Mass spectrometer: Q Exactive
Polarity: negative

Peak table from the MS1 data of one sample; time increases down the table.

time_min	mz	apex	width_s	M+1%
7.45	129.015	1.0e5	9	-
7.45	307.031	1.0e5	13	-
7.45	432.084	9.6e4	13	-
7.45	186.087	8.1e4	12	-
7.45	126.905	8.1e4	13	-
7.45	279.073	7.6e4	28	-
7.45	142.051	7.5e4	27	-
7.45	86.033	6.1e4	9	-
7.45	228.994	5.3e4	18	-
7.45	425.004	5.2e4	13	-
7.45	137.025	4.8e4	21	-
7.45	388.034	4.6e4	4	-
7.45	112.986	4.4e4	75	-
7.45	452.086	4.3e4	13	-
7.47	453.090	3.2e5	21	-
7.47	346.031	5.4e4	15	-
7.47	410.059	5.1e4	18	-
7.47	463.079	4.5e4	21	-
7.47	435.060	4.3e4	27	-
7.47	460.079	3.3e5	18	-
7.47	205.036	2.1e5	22	-
7.47	303.036	1.7e5	16	-
7.47	141.020	1.5e5	34	-
7.47	287.058	1.2e5	21	-
7.47	228.052	1.1e5	13	-
7.47	129.015	1.0e5	33	-
7.47	129.025	9.3e4	25	-
7.47	87.045	7.8e4	30	-
7.47	145.020	7.1e4	9	-
7.47	157.051	6.9e4	46	-
7.47	113.991	5.9e4	28	-
7.47	905.184	5.3e4	18	-
7.47	90.028	5.2e4	15	-
7.47	152.036	5.1e4	10	-
7.47	145.051	4.4e4	10	-
7.47	477.105	4.2e4	10	-
7.50	479.086	5.8e5	27	-
7.50	265.057	3.6e5	16	12
7.50	433.080	2.9e5	26	20
7.50	72.993	1.8e5	21	-
7.50	469.084	1.4e5	27	-
7.50	305.052	1.4e5	25	-
7.50	784.156	1.2e5	13	-
7.50	477.070	1.1e5	18	-
7.50	261.026	9.9e4	15	-
7.50	478.103	9.5e4	20	-
7.50	392.049	9.5e4	12	-
7.50	449.075	7.8e4	21	-
7.50	88.012	7.1e4	24	-
7.50	129.092	7.0e4	37	-
7.50	187.098	6.4e4	9	-
7.50	193.036	5.7e4	16	-
7.50	261.073	5.6e4	10	-
7.50	272.041	5.5e4	21	-
7.50	868.117	5.3e4	10	-
7.50	216.033	5.2e4	7	-
7.50	183.030	5.0e4	15	-
7.50	465.106	4.3e4	9	-
7.50	418.045	4.2e4	13	-
7.50	132.030	4.2e4	9	-
7.52	531.117	2.5e5	18	26
7.52	487.095	2.0e5	26	-
7.52	263.066	1.5e5	18	-
7.52	471.100	1.3e5	18	-
7.52	417.049	4.1e4	13	-
7.52	71.014	4.8e5	10	-
7.52	159.030	2.1e5	21	-
7.52	145.009	7.2e4	9	-
7.52	128.981	6.3e4	27	-
7.52	215.068	5.5e4	18	-
7.54	475.072	4.6e4	24	-
7.55	201.041	1.9e5	30	-
7.55	406.089	4.6e4	19	-
7.55	220.179	4.6e4	10	-
7.56	530.121	6.1e4	15	-
7.57	259.046	2.0e5	33	-
7.57	215.020	1.6e5	18	-
7.57	172.034	1.3e5	22	-
7.57	153.020	9.6e4	25	-
7.57	145.021	7.5e4	9	-
7.57	281.016	7.1e4	26	-
7.57	352.058	5.0e4	15	-
7.57	443.014	4.9e4	15	-
7.59	243.051	1.6e5	24	-
7.59	376.079	8.9e4	9	-
7.60	113.024	1.3e5	42	-
7.60	260.054	1.0e5	16	-
7.60	404.089	9.1e4	14	-
7.60	253.003	4.9e4	10	-
7.62	218.036	4.9e5	10	-
7.62	277.038	4.1e5	18	8
7.62	297.047	3.4e5	16	-
7.62	304.037	3.3e5	14	-
7.62	319.048	3.2e5	16	-
7.62	475.090	2.8e5	18	-
7.62	374.079	2.5e5	10	-
7.62	259.027	1.8e5	16	-
7.62	322.048	1.8e5	13	-
7.62	480.089	1.2e5	22	-
7.62	208.035	8.8e4	21	-
